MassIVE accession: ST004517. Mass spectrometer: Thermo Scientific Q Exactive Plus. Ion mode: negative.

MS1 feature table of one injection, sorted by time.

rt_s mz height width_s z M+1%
61 224.952 1.9e5 10 - -
62 185.007 1.4e5 10 - -
63 164.072 7.3e5 7 - -
63 216.944 3.0e5 15 - -
63 201.997 1.6e5 12 - -
64 200.972 2.7e5 6 1 8
64 146.966 1.0e5 10 - -
64 145.098 7.4e4 4 - -
64 158.979 8.3e5 4 1 2
64 174.956 5.7e5 4 1 4
64 128.960 1.3e5 7 - -
64 139.051 7.6e4 5 - -
64 130.984 7.4e4 4 - -
65 117.015 1.8e5 5 - -
65 159.979 8.9e4 4 1 17
68 261.942 1.0e5 15 - -
69 88.988 3.5e5 2 - -
69 105.019 1.0e5 10 - -
70 89.024 6.8e5 10 - -
72 207.931 3.0e5 11 - -
72 190.929 2.0e5 15 - -
72 198.936 3.7e5 14 - -
73 146.939 1.4e5 15 - -
74 89.024 8.0e5 3 - -
74 115.004 6.3e5 5 1 4
74 565.609 1.1e5 22 - -
74 232.939 9.5e4 4 - -
74 235.926 3.2e5 10 1 4
74 231.932 1.5e5 12 - -
75 568.862 1.7e5 4 2 62
75 528.099 9.7e4 4 - -
76 139.051 7.0e5 3 - -
76 560.856 6.9e5 4 2 44
76 920.240 6.9e5 3 2 60
76 155.010 4.1e5 2 - -
76 734.168 3.7e5 3 2 64
76 569.780 3.5e5 2 3 53
76 214.072 3.4e5 2 - -
76 201.088 3.4e5 3 - -
76 574.786 2.3e5 3 3 101
76 748.166 2.3e5 4 3 90
76 568.612 2.0e5 4 2 82
76 572.116 1.9e5 3 2 65
76 501.183 1.9e5 3 - -
76 171.078 1.5e5 2 - -
76 549.168 1.4e5 2 - -
76 244.094 1.3e5 2 - -
76 943.750 1.2e5 3 - -
76 308.100 1.2e5 2 - -
76 344.099 1.1e5 3 - -
76 936.254 1.0e5 4 - -
76 637.379 1.0e5 3 - -
76 531.853 9.3e4 3 - -
76 283.103 9.2e4 4 - -
76 126.056 9.0e4 4 - -
76 287.125 9.0e4 3 - -
76 321.083 8.6e4 4 - -
76 214.083 8.4e4 2 - -
76 753.835 8.1e4 4 - -
76 752.837 8.0e4 4 - -
76 369.104 7.3e4 3 - -
76 119.035 8.1e5 3 - -
76 191.056 7.9e5 3 - -
76 216.051 7.6e5 3 - -
76 160.061 6.7e5 3 - -
76 238.072 6.1e5 3 1 16
76 159.030 5.9e5 3 - -
76 108.020 5.8e5 3 - -
76 574.452 5.3e5 3 - -
76 114.056 4.9e5 3 - -
76 185.093 4.7e5 3 - -
76 116.072 4.7e5 3 - -
76 192.034 4.6e5 3 - -
76 232.046 4.6e5 3 - -
76 158.046 4.6e5 3 - -
76 194.013 4.5e5 3 - -
76 184.073 4.5e5 3 - -
76 204.051 4.4e5 3 - -
76 294.065 4.3e5 3 - -
76 747.809 4.3e5 3 - -
76 269.053 4.2e5 5 - -
76 245.114 4.1e5 3 - -
76 927.248 4.0e5 3 2 63
76 173.057 3.8e5 3 - -
76 163.061 3.8e5 3 - -
76 741.176 3.6e5 3 - -
76 200.057 3.6e5 3 - -
76 245.078 3.6e5 3 - -
76 154.015 3.5e5 3 - -
76 164.058 3.4e5 3 - -
76 186.077 3.3e5 6 - -
76 934.256 3.3e5 3 2 65
76 255.037 3.2e5 3 - -
76 190.072 3.2e5 3 - -
76 185.046 3.2e5 3 - -
76 204.088 3.2e5 3 - -
76 628.469 3.2e5 3 3 104
76 138.020 3.1e5 3 - -
76 206.049 3.0e5 3 - -
76 289.068 3.0e5 3 - -
76 228.099 3.0e5 3 - -
76 313.141 2.9e5 3 - -
76 275.125 2.9e5 3 - -
76 218.067 2.9e5 3 - -
76 495.183 2.8e5 2 - -
76 143.035 2.7e5 3 - -
76 564.109 2.7e5 4 - -
76 130.051 2.6e5 4 - -
76 262.093 2.5e5 3 - -
76 234.062 2.5e5 3 - -
76 204.034 2.5e5 3 - -
76 156.030 2.5e5 3 - -
76 579.124 2.4e5 3 3 66
76 145.051 2.4e5 3 - -
76 169.051 2.4e5 3 - -
76 92.025 2.4e5 3 - -
76 249.062 2.4e5 3 - -
76 142.051 2.3e5 3 - -
76 242.115 2.3e5 3 - -
76 541.189 2.3e5 3 - -
76 633.141 2.3e5 3 - -
76 252.055 2.3e5 3 - -
76 185.057 2.3e5 3 - -
76 93.046 2.3e5 3 - -
76 221.067 2.2e5 3 - -
76 232.083 2.2e5 3 - -
76 143.046 2.2e5 3 - -
76 275.089 2.2e5 3 - -
76 155.035 2.2e5 3 - -
76 209.013 2.2e5 2 - -
76 237.062 2.2e5 3 - -
76 219.051 2.1e5 3 - -
76 201.052 2.1e5 3 - -
76 189.077 2.1e5 3 - -
76 356.146 2.0e5 3 - -
76 216.088 2.0e5 4 - -
76 196.061 2.0e5 2 - -
76 251.077 2.0e5 3 - -
76 166.015 1.9e5 2 - -
76 110.025 1.9e5 3 - -
76 115.040 1.9e5 4 - -
76 201.125 1.9e5 4 - -
76 564.360 1.9e5 4 2 88
76 116.035 1.8e5 3 - -
76 228.063 1.8e5 3 - -
76 193.072 1.8e5 3 - -
76 136.028 1.7e5 3 - -
76 217.072 1.7e5 3 - -
76 188.093 1.7e5 3 - -
76 272.078 1.7e5 3 - -
76 246.062 1.7e5 3 - -
76 198.041 1.7e5 3 - -
76 295.068 1.7e5 3 - -
76 173.046 1.7e5 3 - -
76 203.013 1.6e5 2 - -
76 227.068 1.6e5 3 - -
76 231.099 1.6e5 3 - -
76 206.997 1.6e5 2 - -
76 572.366 1.6e5 3 - -
76 257.114 1.6e5 3 - -
76 163.025 1.6e5 2 - -
76 295.103 1.5e5 3 - -
76 85.029 1.5e5 3 - -
76 189.031 1.5e5 2 - -
76 318.130 1.5e5 3 - -
76 246.098 1.5e5 3 - -
76 303.120 1.5e5 3 - -
76 94.030 1.5e5 4 - -
76 276.109 1.4e5 3 - -
76 248.078 1.4e5 3 - -
76 175.061 1.4e5 3 - -
76 228.051 1.4e5 4 - -
76 244.083 1.4e5 3 - -
76 222.077 1.4e5 2 - -
76 752.504 1.4e5 3 1 50
76 217.083 1.4e5 3 - -
76 316.104 1.4e5 2 - -
76 203.068 1.4e5 3 - -
76 247.046 1.3e5 2 - -
76 217.035 1.3e5 6 - -
76 144.030 1.3e5 8 - -
76 305.135 1.3e5 3 - -
76 250.093 1.3e5 3 - -
76 88.040 1.3e5 3 - -
76 323.099 1.3e5 3 - -
76 647.240 1.3e5 3 - -
76 248.023 1.3e5 2 - -
76 184.062 1.3e5 3 - -
76 330.942 1.3e5 3 - -
76 220.083 1.2e5 3 - -
76 741.678 1.2e5 3 - -
76 304.068 1.2e5 2 - -
76 238.039 1.2e5 3 - -
76 233.067 1.2e5 4 - -
76 201.041 1.2e5 8 - -
76 312.022 1.2e5 3 - -
76 567.613 1.2e5 3 2 91
76 273.109 1.2e5 4 - -
76 359.125 1.2e5 3 - -
76 256.094 1.2e5 3 - -
